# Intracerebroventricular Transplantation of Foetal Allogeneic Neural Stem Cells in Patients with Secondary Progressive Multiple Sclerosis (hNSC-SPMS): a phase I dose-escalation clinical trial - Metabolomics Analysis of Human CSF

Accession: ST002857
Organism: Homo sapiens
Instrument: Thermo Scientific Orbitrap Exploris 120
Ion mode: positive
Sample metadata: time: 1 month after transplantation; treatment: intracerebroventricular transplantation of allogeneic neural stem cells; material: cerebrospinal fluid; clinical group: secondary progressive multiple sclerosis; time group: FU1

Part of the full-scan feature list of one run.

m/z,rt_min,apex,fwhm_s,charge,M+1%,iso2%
807.6362,2.79,6.1e4,2,-,-,-
115.0731,2.79,6.0e4,1,-,-,-
835.6666,2.79,5.6e4,5,-,-,-
449.1140,2.79,5.3e4,1,-,-,-
147.0642,2.79,5.1e4,2,-,-,-
734.5696,2.80,9.7e4,4,-,-,-
779.6033,2.80,4.9e4,2,-,-,-
105.0425,2.80,4.8e4,6,-,-,-
797.6244,2.80,4.7e4,4,-,-,-
300.0551,2.80,7.3e4,1,-,-,-
338.3419,2.81,7.7e5,3,1,21,-
482.4054,2.81,6.1e5,3,1,36,-
526.4317,2.81,3.9e5,3,1,28,-
820.5825,2.81,1.4e5,3,-,-,-
87.0918,2.81,7.1e4,2,-,-,-
861.2024,2.81,2.9e5,2,-,-,-
721.1852,2.81,2.8e5,3,1,73,-
796.0773,2.81,2.3e5,2,-,-,-
717.2303,2.81,2.2e5,3,1,70,43
505.0871,2.81,1.8e5,2,1,34,18
873.1796,2.81,1.5e5,2,-,-,-
878.2846,2.81,1.4e5,2,-,-,-
711.1280,2.81,9.4e4,1,-,-,-
765.5589,2.81,7.2e4,5,-,-,-
374.3031,2.81,5.2e4,3,-,-,-
805.0541,2.82,6.9e4,2,-,-,-
785.0850,2.82,6.2e4,3,-,-,-
724.1833,2.82,5.9e4,5,-,-,-
271.2268,2.82,5.8e4,2,-,-,-
140.0683,2.82,2.8e5,3,-,-,-
793.0536,2.82,1.6e5,3,-,-,-
635.1301,2.82,1.1e5,2,1,64,-
353.2663,2.82,9.7e4,2,-,-,-
753.0549,2.82,8.9e4,2,-,-,-
767.5411,2.82,7.1e4,3,-,-,-
818.0607,2.82,6.7e4,2,-,-,-
767.0696,2.82,5.8e4,2,-,-,-
785.1465,2.83,2.8e5,2,1,55,41
782.0613,2.83,2.4e5,3,1,70,-
871.1809,2.83,2.4e5,2,1,57,-
239.2369,2.83,1.6e5,2,-,-,-
862.2015,2.83,1.2e5,2,-,-,-
234.1320,2.83,1.1e5,2,-,-,-
874.1798,2.83,8.8e4,2,-,-,-
278.2116,2.83,5.2e4,1,-,-,-
105.9537,2.83,6.2e5,2,-,-,-
425.2875,2.83,4.2e5,1,-,-,-
716.2297,2.83,3.4e5,2,-,-,-
773.0739,2.83,3.2e5,2,1,65,49
807.0688,2.83,2.5e5,2,-,-,-
809.0846,2.83,1.2e5,2,1,33,-
420.3321,2.83,9.7e4,1,-,-,-
776.2326,2.83,8.3e4,2,1,74,-
727.1231,2.83,6.1e4,1,-,-,-
795.5735,2.84,3.4e5,4,-,-,-
793.5598,2.84,3.2e5,2,-,-,-
781.0533,2.84,2.3e5,2,-,-,-
792.5521,2.84,2.2e5,3,-,-,-
350.3265,2.84,1.9e5,1,-,-,-
768.1183,2.84,1.2e5,1,-,-,-
598.1480,2.84,9.3e4,2,1,54,-
754.0602,2.84,8.6e4,2,-,-,-
780.1913,2.84,7.5e4,2,-,-,-
112.0181,2.84,6.5e4,3,-,-,-
798.0912,2.84,4.7e4,2,-,-,-
438.3791,2.84,6.2e5,3,1,30,-
394.3528,2.84,5.2e5,3,1,20,-
343.2858,2.84,2.7e5,2,-,-,-
781.1893,2.84,1.5e5,2,1,55,37
377.3261,2.84,1.4e5,2,-,-,-
744.5552,2.84,9.8e4,5,-,-,-
89.5068,2.84,1.5e5,2,-,-,-
352.2910,2.84,5.6e4,3,-,-,-
149.0447,2.85,6.8e5,1,-,-,-
167.0550,2.85,5.6e5,1,-,-,-
177.0398,2.86,8.1e5,2,-,-,-
249.0584,2.86,2.8e5,2,-,-,-
241.0742,2.86,2.5e5,3,-,-,-
341.0541,2.86,1.7e5,2,-,-,-
73.0465,2.86,7.8e5,2,-,-,-
298.0817,2.86,5.2e5,2,-,-,-
281.0462,2.86,4.4e5,2,-,-,-
150.0444,2.86,4.2e5,1,-,-,-
282.0510,2.86,3.2e5,2,-,-,-
168.0549,2.86,3.0e5,2,-,-,-
389.1120,2.86,2.9e5,2,-,-,-
147.0643,2.86,2.6e5,1,-,-,-
147.0663,2.86,2.5e5,1,-,-,-
264.0902,2.86,2.2e5,2,-,-,-
266.9997,2.86,1.9e5,2,-,-,-
169.0522,2.86,1.6e5,2,-,-,-
541.1430,2.87,7.5e5,2,1,26,-
322.0778,2.87,7.0e5,2,-,-,-
356.2853,2.87,2.8e5,1,-,-,-
80.0369,2.87,2.8e5,3,-,-,-
315.0930,2.87,7.0e5,2,1,33,-
447.1170,2.87,5.4e5,2,-,-,-
543.1025,2.87,3.2e5,2,-,-,-
283.0489,2.87,2.2e5,2,-,-,-
792.5517,2.88,2.5e5,2,-,-,-
113.0710,2.88,2.2e5,2,-,-,-
111.0203,2.88,2.1e5,3,-,-,-
545.0794,2.88,5.8e5,2,1,39,35
540.1250,2.88,4.0e5,2,-,-,-
770.5662,2.88,1.8e5,1,-,-,-
430.9137,2.88,1.7e5,2,-,-,-
343.2861,2.88,1.6e5,1,-,-,-
174.1277,2.88,1.3e5,1,-,-,-
105.9536,2.88,6.6e5,1,-,-,-
709.1489,2.88,3.7e5,1,1,47,24
853.2502,2.88,2.8e5,2,-,-,-
703.2145,2.88,2.1e5,1,-,-,-
796.5837,2.88,2.0e5,2,-,-,-
704.1934,2.88,1.6e5,1,1,53,-
840.1579,2.88,1.3e5,1,-,-,-
781.1884,2.89,4.9e5,1,1,53,47
776.2328,2.89,4.0e5,1,1,60,45
140.0683,2.89,2.8e5,3,-,-,-
917.1532,2.89,1.9e5,1,1,91,100
856.5832,2.89,1.6e5,7,1,55,-
767.5762,2.89,1.5e5,2,-,-,-
817.5920,2.89,1.5e5,3,-,-,-
914.1975,2.89,9.6e4,1,-,-,-
730.5947,2.89,7.7e4,1,-,-,-
730.1204,2.89,5.6e4,1,-,-,-
917.5313,2.89,4.8e4,10,-,-,-
845.1134,2.89,4.3e5,2,1,75,65
487.1090,2.89,3.3e5,17,-,-,-
728.1235,2.89,1.2e5,1,-,-,-
778.5364,2.89,1.2e5,4,-,-,-
849.1105,2.89,6.7e4,2,-,-,-
234.1319,2.90,2.0e5,2,2,31,-
254.6453,2.90,6.3e4,2,-,-,-
188.0004,2.90,5.7e4,2,-,-,-
124.0871,2.90,4.2e5,1,-,-,-
113.0711,2.90,3.3e5,1,-,-,-
83.0605,2.90,2.8e5,2,-,-,-
683.5436,2.90,1.8e5,1,1,38,-
358.2439,2.90,1.7e5,2,-,-,-
421.2539,2.90,1.5e5,1,-,-,-
348.3109,2.91,6.9e4,2,-,-,-
239.2369,2.91,2.7e5,2,1,15,-
171.9430,2.91,5.7e4,6,-,-,-
727.1227,2.92,1.7e5,1,-,-,-
447.0996,2.92,1.4e5,2,1,41,-
651.1248,2.92,6.7e4,1,-,-,-
785.1466,2.92,1.7e5,1,1,61,44
635.1300,2.92,1.6e5,1,1,52,-
857.1851,2.92,6.2e4,3,-,-,-
669.1563,2.93,3.1e5,1,1,60,45
780.1916,2.93,8.9e4,1,-,-,-
598.1480,2.93,5.8e4,2,-,-,-
373.0808,2.93,4.7e4,5,-,-,-
105.9537,2.93,6.1e5,1,-,-,-
486.1126,2.93,5.7e5,17,-,-,-
355.2820,2.93,2.0e5,1,-,-,-
248.0589,2.93,1.8e5,2,-,-,-
582.2076,2.93,1.8e5,3,1,48,-
799.1622,2.93,1.8e5,4,-,-,-
411.0938,2.93,1.7e5,13,-,-,-
429.0886,2.93,1.5e5,2,-,-,-
356.0690,2.93,1.2e5,2,-,-,-
789.6201,2.93,1.2e5,2,-,-,-
792.5896,2.93,9.9e4,12,-,-,-
913.1982,2.93,8.9e4,4,-,-,-
732.2249,2.93,8.6e4,1,1,58,-
361.2222,2.93,6.9e4,3,-,-,-
725.1230,2.93,6.3e4,2,-,-,-
833.6516,2.93,5.8e4,8,-,-,-
297.2424,2.93,5.8e4,3,-,-,-
213.1418,2.93,5.6e4,12,-,-,-
765.0543,2.93,5.1e4,3,2,125,-
702.2141,2.93,4.3e5,7,1,55,-
781.0535,2.93,2.5e5,8,-,-,-
796.0770,2.93,2.3e5,7,-,-,-
766.5755,2.93,1.9e5,13,-,-,-
147.9773,2.93,1.9e5,18,-,-,-
785.6531,2.93,8.1e4,2,-,-,-
812.6727,2.93,6.5e4,5,-,-,-
498.9015,2.93,6.4e4,6,-,-,-
383.2042,2.93,5.2e4,8,-,-,-
797.6248,2.93,5.2e4,9,-,-,-
918.5408,2.93,5.0e4,4,-,-,-
124.0871,2.94,4.9e5,1,-,-,-
818.5675,2.94,1.8e5,9,-,-,-
788.5572,2.94,1.4e5,5,-,-,-
87.0918,2.94,1.3e5,3,-,-,-
757.5574,2.94,9.1e4,15,-,-,-
482.1539,2.94,8.6e4,6,-,-,-
901.5743,2.94,6.8e4,2,-,-,-
802.1618,2.94,6.7e4,3,1,56,-
166.0974,2.94,5.4e4,3,-,-,-
833.0837,2.94,5.3e4,3,-,-,-
536.1658,2.94,5.2e4,5,-,-,-
357.3011,2.94,4.9e4,2,-,-,-
810.0921,2.94,5.4e4,7,-,-,-
376.3187,2.94,5.3e4,3,-,-,-
752.5771,2.94,4.9e4,5,-,-,-
105.9536,2.95,5.9e5,1,-,-,-
794.2067,2.95,1.9e5,3,1,74,63
